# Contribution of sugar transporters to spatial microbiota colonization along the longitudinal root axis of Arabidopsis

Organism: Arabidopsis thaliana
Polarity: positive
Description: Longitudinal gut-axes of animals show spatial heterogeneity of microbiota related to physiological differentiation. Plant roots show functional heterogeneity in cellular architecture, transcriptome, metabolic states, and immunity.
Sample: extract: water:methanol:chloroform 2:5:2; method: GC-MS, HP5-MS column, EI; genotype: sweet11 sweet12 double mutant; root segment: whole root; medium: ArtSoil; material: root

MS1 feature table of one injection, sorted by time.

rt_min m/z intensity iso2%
7.29 170.1 1.1e4 -
7.29 267.0 9.6e3 20
7.29 103.0 9.1e3 -
7.29 171.1 5.7e3 -
7.29 61.0 3.0e3 -
7.29 91.0 3.5e3 -
7.29 165.0 3.0e3 -
7.30 152.0 8.1e3 -
7.30 167.0 2.6e3 -
7.33 71.1 1.6e4 -
7.33 85.1 1.3e4 -
7.33 99.1 4.4e3 -
7.35 117.0 5.9e3 -
7.35 191.0 6.0e3 -
7.38 201.1 3.7e3 -
7.40 132.0 4.3e3 -
7.40 187.1 1.9e4 7
7.40 117.0 1.0e4 -
7.42 128.1 2.3e4 -
7.43 355.0 6.1e3 28
7.43 267.0 5.9e3 21
7.45 115.0 2.5e3 -
7.45 216.1 1.3e4 -
7.45 188.1 1.2e4 12
7.45 114.0 5.9e3 -
7.45 217.1 3.6e3 -
7.45 231.0 2.8e3 11
7.47 146.1 3.5e3 -
7.48 152.1 2.6e3 -
7.48 195.1 2.3e4 6
7.48 178.0 1.3e4 -
7.48 82.6 1.1e4 -
7.48 117.0 8.7e3 -
7.48 150.0 6.6e3 -
7.48 179.1 5.7e3 -
7.48 104.0 5.6e3 -
7.48 105.0 5.4e3 -
7.48 135.0 5.3e3 -
7.48 136.0 5.1e3 -
7.48 80.0 3.5e3 -
7.48 122.0 3.2e3 -
7.48 101.0 3.0e3 -
7.48 61.0 3.0e3 -
7.52 189.0 5.7e3 -
7.52 249.0 1.6e4 -
7.52 191.0 8.8e3 -
7.52 251.0 5.7e3 17
7.52 172.0 5.4e3 -
7.52 89.0 3.9e3 -
7.52 192.9 3.8e3 -
7.52 205.0 3.6e3 -
7.52 285.0 3.3e3 -
7.52 353.1 2.8e3 -
7.53 103.0 1.1e4 -
7.53 146.0 1.4e4 -
7.53 187.1 8.6e3 -
7.53 142.1 3.9e3 -
7.53 188.1 1.1e4 -
7.53 170.1 9.6e3 -
7.53 171.0 2.6e3 -
7.55 355.1 3.4e3 24
7.55 68.1 3.3e3 -
7.55 109.1 3.0e3 -
7.56 97.0 5.1e3 -
7.57 89.0 4.5e3 -
7.57 115.0 2.5e3 -
7.57 211.0 1.7e4 9
7.57 98.0 7.0e3 -
7.57 119.0 3.5e3 -
7.58 133.0 2.0e4 -
7.58 256.0 1.6e4 10
7.58 195.0 9.9e3 18
7.58 135.0 9.5e3 -
7.60 166.0 3.7e3 -
7.61 151.0 3.1e3 -
7.68 171.0 3.5e3 -
7.68 105.0 3.5e3 -
7.68 88.0 2.7e3 -
7.68 103.0 1.4e4 -
7.68 86.1 8.8e3 -
7.68 191.1 8.5e3 -
7.68 146.1 7.3e3 -
7.68 119.0 6.5e3 -
7.68 100.0 6.3e3 -
7.68 104.0 6.3e3 -
7.68 116.0 4.8e3 -
7.68 162.0 2.9e3 -
7.68 61.0 2.6e3 -
7.68 80.5 6.4e3 -
7.68 101.1 4.6e3 -
7.69 218.1 1.3e4 8
7.69 117.0 7.2e3 -
7.69 115.0 2.6e3 -
7.70 253.0 2.0e4 10
7.70 225.0 6.7e3 -
7.70 227.0 5.7e3 9
7.70 237.0 5.2e3 14
7.70 135.0 4.5e3 -
7.73 188.1 7.8e3 13
7.73 216.1 6.9e3 -
7.73 172.0 4.2e3 14
7.73 231.0 2.8e3 -
7.73 112.1 2.3e4 -
7.73 126.1 1.4e4 -
7.73 97.0 7.5e3 -
7.73 67.0 4.2e3 -
7.73 68.1 4.0e3 -
7.74 83.1 1.4e4 -
7.74 141.1 1.2e4 -
7.74 140.1 5.4e3 -
7.74 82.1 4.6e3 -
7.74 111.1 2.7e3 -
7.80 85.1 1.5e4 -
7.80 117.0 5.0e3 -
7.80 201.1 3.8e3 -
7.80 132.0 2.6e3 -
7.82 112.0 1.1e4 -
7.82 181.0 6.9e3 -
7.85 233.0 2.6e3 25
7.86 85.1 1.4e4 -
7.86 84.1 4.5e3 -
7.89 71.1 2.3e4 -
7.89 112.1 6.2e3 -
7.89 70.1 8.0e3 -
7.89 98.1 7.4e3 -
7.89 113.1 6.1e3 -
7.89 99.1 5.7e3 -
7.90 141.1 3.3e3 -
7.90 139.0 2.7e3 -
7.91 102.0 2.8e3 -
7.92 95.0 2.5e3 -
7.93 285.1 1.2e4 6
7.93 195.0 2.5e3 -
7.93 72.1 1.1e4 -
7.93 118.0 6.0e3 -
7.93 91.0 5.7e3 -
7.93 108.0 4.8e3 -
7.93 116.0 4.3e3 -
7.93 143.0 4.2e3 -
7.93 63.0 3.7e3 -
7.93 88.0 2.7e3 -
7.94 132.0 5.8e3 -
7.94 83.1 3.8e3 -
7.94 117.0 1.0e4 -
7.94 215.1 8.5e3 -
7.96 369.1 1.4e4 26
7.96 265.0 4.0e3 -
7.96 248.9 2.7e3 -
7.99 71.1 2.3e4 -
7.99 85.1 1.7e4 -
7.99 70.1 1.0e4 -
7.99 141.1 6.6e3 -
7.99 99.1 5.7e3 -
7.99 140.1 4.7e3 -
7.99 113.1 3.3e3 -
7.99 112.1 3.3e3 -
7.99 84.1 3.0e3 -
7.99 156.0 1.2e4 -
7.99 86.0 4.7e3 -
8.00 142.1 3.8e3 -
8.00 100.0 2.4e4 -
8.00 133.0 1.1e4 -
8.00 246.1 9.3e3 14
8.00 128.0 8.5e3 -
8.00 103.0 7.8e3 -
8.00 129.1 5.4e3 -
8.00 101.0 4.2e3 -
8.00 114.0 3.8e3 -
8.00 115.0 3.0e3 -
8.04 193.1 1.2e4 7
8.04 170.0 3.2e3 -
8.04 169.0 1.4e4 -
8.05 87.0 2.5e3 -
8.06 105.1 8.6e3 -
8.06 133.0 1.7e4 -
8.09 169.0 9.7e3 -
8.10 227.1 5.6e3 -
8.10 217.1 3.9e3 -
8.11 211.0 6.8e3 -
8.11 255.0 2.6e3 13
8.12 159.1 2.5e3 -
8.15 180.0 3.0e3 -
8.16 176.9 2.7e3 -
8.16 249.0 1.9e4 -
8.16 133.0 9.0e3 -
8.16 117.0 8.0e3 -
8.16 251.0 6.6e3 22
8.16 193.0 4.9e3 14
8.16 205.0 4.8e3 -
8.16 285.0 4.1e3 -
8.16 373.1 2.7e3 -
8.16 221.0 2.5e3 22
8.17 353.1 3.9e3 27
8.17 279.0 2.9e3 -
8.19 135.0 5.3e3 -
8.20 174.1 1.2e4 -
8.20 146.1 1.8e4 -
8.20 66.0 1.3e4 -
8.20 74.0 1.2e4 -
8.20 100.0 1.0e4 -
